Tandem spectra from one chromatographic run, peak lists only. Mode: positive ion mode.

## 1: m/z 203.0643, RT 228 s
strong (>30%): 105.0282 109.0954 160.9733 203.0663
medium (5-30%): 95.0749

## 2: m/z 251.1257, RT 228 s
strong (>30%): 85.0868 99.0785 131.0583 135.0779 173.1392 174.0723 191.1085 231.0658 235.1623 247.0878

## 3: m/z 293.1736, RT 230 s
strong (>30%): 293.1693
medium (5-30%): 95.0856 127.0951 127.1085 145.0480 189.0999 209.1098 237.0952 267.0603 285.1579

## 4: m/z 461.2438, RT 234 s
strong (>30%): 233.0756 251.1610
medium (5-30%): 233.0166 234.0742 235.0907
weak (<5%): 184.1550 249.1121 273.1274 348.1947 445.2274

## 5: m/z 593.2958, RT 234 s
strong (>30%): 365.1340
medium (5-30%): 251.1531 277.1776 278.1817 337.1079 366.1297
weak (<5%): 221.1387 255.1444 280.1599 281.1311

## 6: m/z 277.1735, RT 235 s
strong (>30%): 143.0821 149.0873 180.0708 191.0784 211.0747 215.0455 221.0796 233.0962 233.1534 261.1772

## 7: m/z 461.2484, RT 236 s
strong (>30%): 233.0769 251.1609
medium (5-30%): 87.0422 151.0414 155.1357 232.9833 234.0690 261.1132 261.1510 442.1465

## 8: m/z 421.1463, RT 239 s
strong (>30%): 421.1460
medium (5-30%): 180.9877 419.2401
weak (<5%): 171.1225 209.0823 218.9974 233.0730 261.1112 419.0974 419.1715

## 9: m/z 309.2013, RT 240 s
strong (>30%): 89.9357 175.1161 185.1351 187.1220 189.1206 233.1487 235.1722 275.1821 292.1832 307.1813

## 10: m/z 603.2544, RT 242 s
strong (>30%): 365.1335
medium (5-30%): 261.1075 262.1117 366.1400
weak (<5%): 243.0950 365.0451 366.0482 367.1356

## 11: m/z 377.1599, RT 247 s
strong (>30%): 258.0967
medium (5-30%): 105.0317 160.9905 197.0037 197.0834 215.0182 259.1098 277.0717 295.0831 313.0938

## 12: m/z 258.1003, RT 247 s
strong (>30%): 160.9888 163.0725 164.0804 197.0069 215.0231 240.1320
medium (5-30%): 105.0245 117.0885 209.0749 239.1268

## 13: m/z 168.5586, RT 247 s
strong (>30%): 105.0334
medium (5-30%): 97.9937 100.9650 120.9831 123.1026 132.8232

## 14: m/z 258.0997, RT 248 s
strong (>30%): 160.9887 163.0710 164.0753 178.9748 179.0018 215.0165 216.0243 230.2352 256.2425
medium (5-30%): 239.1740

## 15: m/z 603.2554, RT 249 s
strong (>30%): 261.1115 365.1331
medium (5-30%): 366.1371
weak (<5%): 262.1050 267.1565 269.1065 365.0389 367.1360 387.2137 403.2583

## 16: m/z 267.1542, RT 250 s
strong (>30%): 267.1564
medium (5-30%): 93.0659 105.0322 109.0956 143.1044 144.0478 183.1418 207.1546 251.1656 251.1941

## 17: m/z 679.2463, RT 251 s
strong (>30%): 337.1025 365.1336
medium (5-30%): 338.1040 353.2233 366.1342
weak (<5%): 295.1960 351.2154 363.1894 365.0575 367.1474

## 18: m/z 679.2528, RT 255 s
strong (>30%): 337.1038 365.1346
medium (5-30%): 338.0793 338.1068 366.1423
weak (<5%): 337.0353 339.0898 363.2203 367.1200 417.1117

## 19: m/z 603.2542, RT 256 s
strong (>30%): 365.1314 366.1423
medium (5-30%): 259.0973 260.0995 261.1075 262.0910 337.0970 365.0504 367.1320
weak (<5%): 291.1856

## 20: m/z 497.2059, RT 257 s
strong (>30%): 259.0939 261.1096
medium (5-30%): 175.1082 260.0990 262.1125 497.1999
weak (<5%): 95.0431 211.0932 289.1370 337.0998

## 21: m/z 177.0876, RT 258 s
strong (>30%): 177.0848
medium (5-30%): 125.0991

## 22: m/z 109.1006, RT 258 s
strong (>30%): 109.1011
medium (5-30%): 109.0264
weak (<5%): 109.1751

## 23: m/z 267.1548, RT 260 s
strong (>30%): 267.1522
medium (5-30%): 107.0842 179.1457 193.0829 195.1381 244.0404 249.1582 249.2069 251.1560
weak (<5%): 165.8109

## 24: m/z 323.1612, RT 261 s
strong (>30%): 323.1595
medium (5-30%): 107.0484 202.1008 222.0189 223.0940 302.9951 304.1731
weak (<5%): 202.1366 207.1022 269.1342

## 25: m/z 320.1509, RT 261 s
strong (>30%): 107.0466 249.0825 283.1703
medium (5-30%): 189.0905 231.0638 243.1366 249.0496 267.0812 268.0879 284.1790

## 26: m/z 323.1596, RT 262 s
strong (>30%): 323.1582
medium (5-30%): 107.0791 109.0361 197.0108 243.1186 252.0293 265.2400 266.2579 268.0507 321.1613

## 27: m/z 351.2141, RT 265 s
strong (>30%): 351.2093
medium (5-30%): 113.0582 149.0650 163.0753 175.1091 193.1143 275.1671 315.2075 331.2370 349.1877

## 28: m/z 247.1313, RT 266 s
strong (>30%): 247.1291
medium (5-30%): 125.0846 155.0607 170.1265 184.0965 202.0193 203.0392 215.0305 230.0177 231.9880

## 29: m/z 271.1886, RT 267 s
strong (>30%): 271.1862
medium (5-30%): 93.0718 131.0912 159.1170 201.1600 212.1165 229.2129 237.1828 253.2063 269.2043

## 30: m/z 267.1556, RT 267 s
strong (>30%): 267.1545
medium (5-30%): 97.0681 119.0868 151.1139 171.1018 223.1617 233.0011 247.2415 257.0621 265.1306

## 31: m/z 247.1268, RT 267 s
strong (>30%): 91.0552 178.0622 215.0184 217.0843

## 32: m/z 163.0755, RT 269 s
strong (>30%): 163.0728
medium (5-30%): 105.0315 106.0378

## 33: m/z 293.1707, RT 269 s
strong (>30%): 293.1693
medium (5-30%): 74.9803 99.0217 123.0353 124.0240 151.0645 165.0970 177.1305 183.0963 291.1780

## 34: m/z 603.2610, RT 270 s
strong (>30%): 261.1080 337.1041 365.1357 366.1408
medium (5-30%): 291.1426 335.1994 338.1264 365.0414 367.0829 367.1504

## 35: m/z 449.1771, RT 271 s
strong (>30%): 449.1788
medium (5-30%): 333.0941
weak (<5%): 178.0940 225.0383 237.0949 293.1593 408.9822 418.2343 447.2260 447.2836

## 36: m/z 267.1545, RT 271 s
strong (>30%): 267.1531
medium (5-30%): 136.0254 139.1145 147.1127 171.1093 181.0257 248.1708 248.2471 249.1423 251.2012

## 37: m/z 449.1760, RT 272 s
strong (>30%): 449.1703
medium (5-30%): 219.0936 229.0752 233.0711 235.1010 239.1335 263.1401 393.1830 416.2384 447.2490

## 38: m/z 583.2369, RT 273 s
strong (>30%): 463.1944 583.2296
medium (5-30%): 95.0462 201.1235 247.0709 337.0971 365.1283 403.1795 523.2225 524.2089

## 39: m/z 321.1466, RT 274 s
strong (>30%): 107.0452 132.0997 155.0991 197.0086 245.1313 263.1368 281.1451 302.0520 319.1511 319.1935

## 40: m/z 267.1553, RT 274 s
strong (>30%): 267.1554
medium (5-30%): 96.0527 171.1057 187.0959 188.1184 191.1547 197.1246 250.1431 251.1781 251.2176

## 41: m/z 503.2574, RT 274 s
strong (>30%): 233.0741 261.1094
medium (5-30%): 137.1029 163.0727 253.1620 265.1049 265.1440 441.1471 483.2838 501.2488

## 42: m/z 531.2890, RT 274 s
strong (>30%): 142.9410 234.0804 261.1030 319.1536
medium (5-30%): 167.0786 233.0748 321.1957 323.0715 345.1879 458.0799

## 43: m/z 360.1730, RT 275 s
strong (>30%): 149.0577 163.0760
medium (5-30%): 105.0334 164.0696 193.0354 193.0587 219.0996 323.2171 325.1898 344.1285

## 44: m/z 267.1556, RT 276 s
strong (>30%): 267.1523
medium (5-30%): 107.0847 129.0949 145.1035 183.0296 223.2027 249.0832 249.1239 251.1565 251.2043

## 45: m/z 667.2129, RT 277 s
strong (>30%): 337.1048 353.0984
medium (5-30%): 338.1090 354.0676 354.1029
weak (<5%): 354.0372 355.0569 355.0969

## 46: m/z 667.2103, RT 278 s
strong (>30%): 337.0791 337.1088 351.1270 353.0997 355.2702
medium (5-30%): 321.1827 339.1139 351.1729 352.2255 365.1184

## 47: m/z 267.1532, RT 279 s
strong (>30%): 267.1544
medium (5-30%): 137.0887 160.9942 248.0642 248.2466 249.1439 249.2194 251.1670 265.1655 265.3010

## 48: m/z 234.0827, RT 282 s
strong (>30%): 234.0833
medium (5-30%): 93.0663 105.0370 139.0721 159.1037 173.0290 173.1100 193.1129 207.0033 229.9926

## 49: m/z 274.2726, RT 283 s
strong (>30%): 274.2696
medium (5-30%): 193.1616 196.9881 234.0274 239.1798 241.1894 256.2578
weak (<5%): 105.0289 157.0606 251.0882

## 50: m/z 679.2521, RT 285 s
strong (>30%): 337.1018 365.1342
medium (5-30%): 338.0989 365.0718 366.1388
weak (<5%): 337.0142 339.0825 364.9774 383.1872

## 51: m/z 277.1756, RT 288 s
strong (>30%): 109.1068 113.1264 149.1172 177.1190 179.0925 195.0833 200.0309 203.0364 203.1221 273.1494

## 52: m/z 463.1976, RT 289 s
strong (>30%): 160.9858 161.9873 169.0544 196.9848 217.0832 233.0779 245.1141 261.0683 348.0974 461.2666

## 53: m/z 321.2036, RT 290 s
strong (>30%): 105.0414 145.0652 155.1026 161.1285 187.0426 199.0374 229.1399 245.1525 257.2460 319.1801

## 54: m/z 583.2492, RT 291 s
strong (>30%): 337.1035
medium (5-30%): 269.1297 335.2166 338.1071
weak (<5%): 336.2306 337.2341

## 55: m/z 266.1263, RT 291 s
strong (>30%): 149.0506 187.0209 207.1187 220.0553 247.1183 248.1688 249.1300 249.1567 264.1755
medium (5-30%): 145.0813

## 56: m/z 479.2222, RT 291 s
strong (>30%): 233.0795
medium (5-30%): 234.0772 239.1329 269.1316 270.1085 371.0922
weak (<5%): 117.0879 177.1525 279.1195 458.3065

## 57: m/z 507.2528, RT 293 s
strong (>30%): 261.1074 505.3155
medium (5-30%): 83.0485 223.0981 245.1576 267.0450 323.1323 337.1017 344.2643 503.0903

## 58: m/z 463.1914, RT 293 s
strong (>30%): 128.0909 463.1947
medium (5-30%): 163.0961 175.0822 209.1188 223.1472 244.0923 308.1433 315.2200 447.3054

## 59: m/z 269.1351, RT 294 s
strong (>30%): 269.1317
medium (5-30%): 105.0209 113.0683 149.0502 150.9819 205.1899 222.1404 229.1265 251.1991 267.1220

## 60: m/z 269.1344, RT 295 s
strong (>30%): 269.1347
medium (5-30%): 85.0929 93.0692 99.0866 124.1204 129.0869 149.1292 167.1271 175.9776 263.0840

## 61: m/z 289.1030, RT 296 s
strong (>30%): 93.0492 109.0586 111.0741 135.1098 178.9993 205.1446 227.0583 233.0727 269.1461 271.1866

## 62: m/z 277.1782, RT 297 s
strong (>30%): 107.0897 109.0960 135.1208 175.1064 199.0862 203.0364 230.9480 258.0317 260.1610 261.2068

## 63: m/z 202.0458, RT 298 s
strong (>30%): 202.0442
medium (5-30%): 105.0341 109.1039 137.0154 157.1001 159.1172 173.1373 179.0058 179.1108 183.1727

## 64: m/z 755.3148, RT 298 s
strong (>30%): 755.3121
medium (5-30%): 133.0766 215.1504 253.1460 365.1362 374.2292 412.2844 635.2644 695.2938 696.3040

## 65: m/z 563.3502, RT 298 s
strong (>30%): 235.0874 251.1165 308.1862 337.1058 338.0996 357.2195 363.1750 561.3087 561.3485 563.3481

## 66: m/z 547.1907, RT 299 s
strong (>30%): 337.1050
medium (5-30%): 233.0781 338.1070 545.3478
weak (<5%): 125.0589 132.1089 261.1107 339.1939 362.1982 475.3476

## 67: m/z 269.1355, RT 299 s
strong (>30%): 269.1358
medium (5-30%): 143.1158 155.1014 198.0115 209.1240 223.1089 233.0524 255.9869 267.1564
weak (<5%): 149.0555

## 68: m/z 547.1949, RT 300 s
strong (>30%): 337.1035
medium (5-30%): 233.0435 233.0749 307.0991 337.0403 338.1145 545.3334 545.3765
weak (<5%): 261.1142 339.1121

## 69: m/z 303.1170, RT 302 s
strong (>30%): 303.1200
medium (5-30%): 105.0265 119.0546 161.1340 173.1191 261.0611 276.0709 285.0151 286.1992 299.1823

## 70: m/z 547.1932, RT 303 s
strong (>30%): 337.1056
medium (5-30%): 233.0813 337.0528 338.1072 431.2563 545.3323
weak (<5%): 227.1189 261.1075 336.9884 339.1128

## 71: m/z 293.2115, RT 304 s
strong (>30%): 109.1034 111.1161 165.0856 169.0871 176.1355 191.0005 199.1338 277.1881 277.2170 291.1820

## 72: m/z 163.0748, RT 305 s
strong (>30%): 105.0351 163.0727
medium (5-30%): 126.1020

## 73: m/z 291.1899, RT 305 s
strong (>30%): 291.1882
medium (5-30%): 96.0830 131.0855 137.1022 149.0546 199.1560 233.0776 247.2050 264.1554 289.1809

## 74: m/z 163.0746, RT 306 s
strong (>30%): 105.0298 163.0720
medium (5-30%): 104.9964 107.0683 146.0542

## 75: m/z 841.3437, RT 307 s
strong (>30%): 781.3177 841.3442
medium (5-30%): 181.0847 279.1503 357.1705 479.2198 541.2047 601.2540 721.2847 782.3408

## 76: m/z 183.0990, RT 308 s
strong (>30%): 183.0991
medium (5-30%): 123.0752 131.9693

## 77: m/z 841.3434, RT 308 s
strong (>30%): 841.3392
medium (5-30%): 93.0730 362.2034 541.2030 601.2788 602.2393 721.2681 721.3154 781.3209 782.3253

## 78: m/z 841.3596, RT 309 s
strong (>30%): 112.0551 175.1037 197.1282 210.1405 446.2220 541.2593 721.2838 781.3063 783.3603 806.2698

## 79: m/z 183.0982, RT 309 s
strong (>30%): 183.0966
medium (5-30%): 159.9734

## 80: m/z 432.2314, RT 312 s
strong (>30%): 119.0866 135.0824 172.9151 279.2289 282.1528 368.2621 373.7234 377.2148 415.2081 416.2177

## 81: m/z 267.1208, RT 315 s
strong (>30%): 111.1166 247.2310 249.0757 249.1263
medium (5-30%): 125.0946 229.0659

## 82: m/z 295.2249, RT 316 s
strong (>30%): 189.1172 277.2133 295.2224
medium (5-30%): 109.1037 147.1271 183.0914 195.1301 278.2204 279.2299 293.1985

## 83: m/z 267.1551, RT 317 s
strong (>30%): 249.2245 267.1530
medium (5-30%): 93.0773 95.0832 163.0142 163.0419 189.0414 245.0419 247.8260 249.1587

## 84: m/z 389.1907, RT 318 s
strong (>30%): 389.1859
medium (5-30%): 93.0724 387.1887
weak (<5%): 97.0661 99.0416 153.0931 155.1018 167.1062 317.1799 371.1754

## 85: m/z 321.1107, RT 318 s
strong (>30%): 319.2960 321.1103
medium (5-30%): 95.0907 105.0344 143.0755 173.0816 185.0974 265.2657 266.2523 303.1931

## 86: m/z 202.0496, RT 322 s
strong (>30%): 202.0511
medium (5-30%): 200.9724 201.0516 201.0777 202.0013

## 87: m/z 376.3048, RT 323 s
strong (>30%): 149.0625
medium (5-30%): 118.0528 150.0457 163.0712 179.0784 195.0611 249.1102 282.2775 310.2687 340.2802

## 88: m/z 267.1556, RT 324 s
strong (>30%): 267.1552
medium (5-30%): 95.0692 99.0356 127.0602 179.1314 183.1205 203.0613 209.1566 224.1675 264.9744

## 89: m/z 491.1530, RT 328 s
strong (>30%): 105.0358 149.0595 334.0941 475.1087
medium (5-30%): 285.0710 337.0982 345.0670 371.0720 389.0742 489.3004

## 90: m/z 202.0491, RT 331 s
strong (>30%): 202.0507
medium (5-30%): 184.1320

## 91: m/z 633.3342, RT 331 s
strong (>30%): 337.1041
medium (5-30%): 160.9924 319.2169 320.2017 338.0559 338.1045 365.1361
weak (<5%): 261.1130 320.2232 357.0798

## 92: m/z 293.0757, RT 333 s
strong (>30%): 293.0786
medium (5-30%): 149.0200 149.0585 197.0140 241.1918 275.2017 283.0248
weak (<5%): 87.0230 275.1639 291.1960

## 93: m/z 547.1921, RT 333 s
strong (>30%): 337.1028
medium (5-30%): 233.0688 336.9988 338.1118 545.3109
weak (<5%): 141.0859 234.0867 275.1207 339.0962 403.2236

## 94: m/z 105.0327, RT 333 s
strong (>30%): 105.0356
medium (5-30%): 105.0115 105.0759

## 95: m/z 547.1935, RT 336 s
strong (>30%): 337.1030
medium (5-30%): 233.0763 338.1096 545.3469
weak (<5%): 227.0481 337.0105 338.0719 339.1104 468.1325 545.3101

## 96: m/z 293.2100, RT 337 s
strong (>30%): 293.2072
medium (5-30%): 95.0450 131.0828 133.0987 151.1120 165.1304 197.0180 248.1766 275.1972 276.1705

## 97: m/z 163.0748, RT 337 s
strong (>30%): 105.0344 163.0718
medium (5-30%): 105.0084 131.9684

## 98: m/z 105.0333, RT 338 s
strong (>30%): 105.0361
medium (5-30%): 85.7855

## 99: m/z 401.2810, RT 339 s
strong (>30%): 401.2834
medium (5-30%): 139.1050 155.1123 167.1112 215.0172 399.0591
weak (<5%): 161.1184 211.0050 247.0865 278.1115

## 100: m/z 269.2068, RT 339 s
strong (>30%): 269.2068
medium (5-30%): 95.0753 135.0382 137.0973 194.1906 207.1233 250.0645 250.1783 251.0874 251.1908

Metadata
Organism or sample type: Homo sapiens
Mass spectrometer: maXis
Preparation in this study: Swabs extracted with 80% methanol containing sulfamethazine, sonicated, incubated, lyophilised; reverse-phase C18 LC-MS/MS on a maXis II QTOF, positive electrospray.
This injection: treatment: decomposition of donor body outdoors; material: skin swab; extract: 80% methanol; method: reverse phase C18, positive ESI, maXis II; clinical group: deceased
Dataset: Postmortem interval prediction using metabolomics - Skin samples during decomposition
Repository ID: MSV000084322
